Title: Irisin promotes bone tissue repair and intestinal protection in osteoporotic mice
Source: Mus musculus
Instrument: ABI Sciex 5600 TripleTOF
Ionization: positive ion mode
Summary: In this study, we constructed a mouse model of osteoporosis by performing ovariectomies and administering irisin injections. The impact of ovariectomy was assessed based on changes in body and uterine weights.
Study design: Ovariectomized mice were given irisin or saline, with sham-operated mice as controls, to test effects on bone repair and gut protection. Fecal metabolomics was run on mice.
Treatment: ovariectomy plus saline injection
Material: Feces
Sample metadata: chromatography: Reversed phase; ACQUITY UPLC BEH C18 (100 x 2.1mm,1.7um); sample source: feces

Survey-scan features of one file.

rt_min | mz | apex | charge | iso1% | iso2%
4.47 | 327.268 | 7.9e5 | - | - | -
4.47 | 199.148 | 7.0e5 | - | - | -
4.47 | 213.163 | 6.8e5 | - | - | -
4.47 | 322.274 | 6.6e5 | - | - | -
4.47 | 432.279 | 6.6e5 | - | - | -
4.47 | 255.211 | 6.4e5 | - | - | -
4.47 | 216.102 | 6.1e5 | - | - | -
4.48 | 343.263 | 6.0e6 | 1 | 24 | -
4.48 | 211.133 | 5.1e6 | 1 | 12 | -
4.48 | 159.117 | 4.3e6 | 1 | 14 | -
4.48 | 437.301 | 4.2e6 | 1 | 28 | -
4.48 | 405.263 | 3.5e6 | 1 | 29 | -
4.48 | 393.290 | 3.5e6 | - | - | -
4.48 | 275.200 | 3.4e6 | 1 | 16 | -
4.48 | 313.216 | 3.3e6 | 1 | 26 | -
4.48 | 91.055 | 3.1e6 | - | - | -
4.48 | 95.086 | 2.7e6 | - | - | -
4.48 | 105.070 | 2.5e6 | - | - | -
4.48 | 345.278 | 2.0e6 | - | - | -
4.48 | 161.132 | 2.0e6 | - | - | -
4.48 | 639.446 | 2.0e6 | - | - | -
4.48 | 145.101 | 1.9e6 | - | - | -
4.48 | 133.101 | 1.9e6 | - | - | -
4.48 | 319.242 | 1.8e6 | - | - | -
4.48 | 337.155 | 1.8e6 | - | - | -
4.48 | 632.412 | 1.8e6 | 2 | 101 | -
4.48 | 173.132 | 1.6e6 | - | - | -
4.48 | 244.097 | 1.6e6 | - | - | -
4.48 | 121.101 | 1.6e6 | - | - | -
4.48 | 836.555 | 1.5e6 | 2 | 109 | -
4.48 | 147.117 | 1.5e6 | - | - | -
4.48 | 409.295 | 1.4e6 | - | - | -
4.48 | 131.085 | 1.3e6 | - | - | -
4.48 | 93.070 | 1.3e6 | - | - | -
4.48 | 247.169 | 1.1e6 | - | - | -
4.48 | 223.169 | 1.1e6 | - | - | -
4.48 | 550.245 | 1.0e6 | - | - | -
4.48 | 209.153 | 9.8e5 | - | - | -
4.48 | 844.540 | 9.7e5 | 2 | 87 | -
4.48 | 431.276 | 9.6e5 | - | - | -
4.48 | 207.138 | 9.4e5 | - | - | -
4.48 | 93.318 | 8.8e5 | - | - | -
4.48 | 426.321 | 8.4e5 | - | - | -
4.48 | 90.842 | 8.0e5 | - | - | -
4.48 | 640.899 | 8.0e5 | - | - | -
4.48 | 157.101 | 6.6e5 | - | - | -
4.48 | 471.346 | 6.1e5 | - | - | -
4.48 | 115.054 | 6.1e5 | - | - | -
4.48 | 241.195 | 6.0e5 | - | - | -
4.49 | 149.132 | 4.8e6 | 1 | 19 | -
4.49 | 213.148 | 3.5e6 | 1 | 14 | -
4.49 | 231.159 | 3.0e6 | - | - | -
4.49 | 122.081 | 2.1e6 | - | - | -
4.49 | 111.081 | 1.7e6 | - | - | -
4.49 | 351.215 | 1.1e6 | - | - | -
4.49 | 397.308 | 1.1e6 | - | - | -
4.49 | 117.070 | 9.4e5 | - | - | -
4.49 | 273.185 | 8.2e5 | - | - | -
4.49 | 350.269 | 7.9e5 | - | - | -
4.49 | 143.085 | 7.1e5 | - | - | -
4.49 | 443.315 | 6.6e5 | - | - | -
4.49 | 129.070 | 6.2e5 | - | - | -
4.51 | 326.104 | 3.2e6 | - | - | -
4.52 | 385.342 | 3.7e6 | 1 | 19 | -
4.52 | 264.232 | 3.0e6 | 1 | 19 | -
4.52 | 451.316 | 1.7e6 | 1 | 34 | -
4.52 | 503.336 | 1.7e6 | 1 | 27 | -
4.52 | 176.083 | 1.7e6 | - | - | -
4.52 | 430.316 | 1.6e6 | - | - | -
4.52 | 429.300 | 1.1e6 | - | - | -
4.52 | 427.267 | 9.8e5 | - | - | -
4.52 | 387.274 | 9.3e5 | - | - | -
4.52 | 467.314 | 8.3e5 | - | - | -
4.52 | 371.106 | 7.7e5 | - | - | -
4.52 | 368.204 | 6.5e5 | - | - | -
4.53 | 253.216 | 5.4e6 | 1 | 20 | -
4.53 | 259.096 | 4.3e6 | 1 | 12 | -
4.53 | 271.227 | 4.3e6 | 1 | 15 | -
4.53 | 345.242 | 2.4e6 | - | - | -
4.53 | 327.232 | 1.9e6 | 1 | 25 | -
4.53 | 346.222 | 1.8e6 | - | - | -
4.53 | 235.206 | 1.5e6 | - | - | -
4.53 | 289.237 | 1.3e6 | - | - | -
4.53 | 213.109 | 9.4e5 | - | - | -
4.53 | 305.174 | 9.3e5 | - | - | -
4.53 | 485.325 | 8.8e5 | - | - | -
4.53 | 363.301 | 6.7e5 | - | - | -
4.53 | 255.076 | 6.7e5 | - | - | -
4.54 | 431.316 | 3.4e6 | 1 | 27 | -
4.54 | 459.311 | 6.9e5 | - | - | -
4.55 | 210.112 | 2.9e6 | - | - | -
4.55 | 244.637 | 1.8e6 | 2 | 34 | -
4.55 | 182.117 | 1.5e6 | - | - | -
4.55 | 191.128 | 1.0e6 | - | - | -
4.56 | 265.151 | 3.7e6 | 2 | 40 | -
4.56 | 504.240 | 1.2e6 | - | - | -
4.56 | 255.127 | 1.2e6 | - | - | -
4.56 | 308.222 | 1.0e6 | - | - | -
4.56 | 505.315 | 9.7e5 | - | - | -
4.56 | 328.212 | 8.2e5 | - | - | -
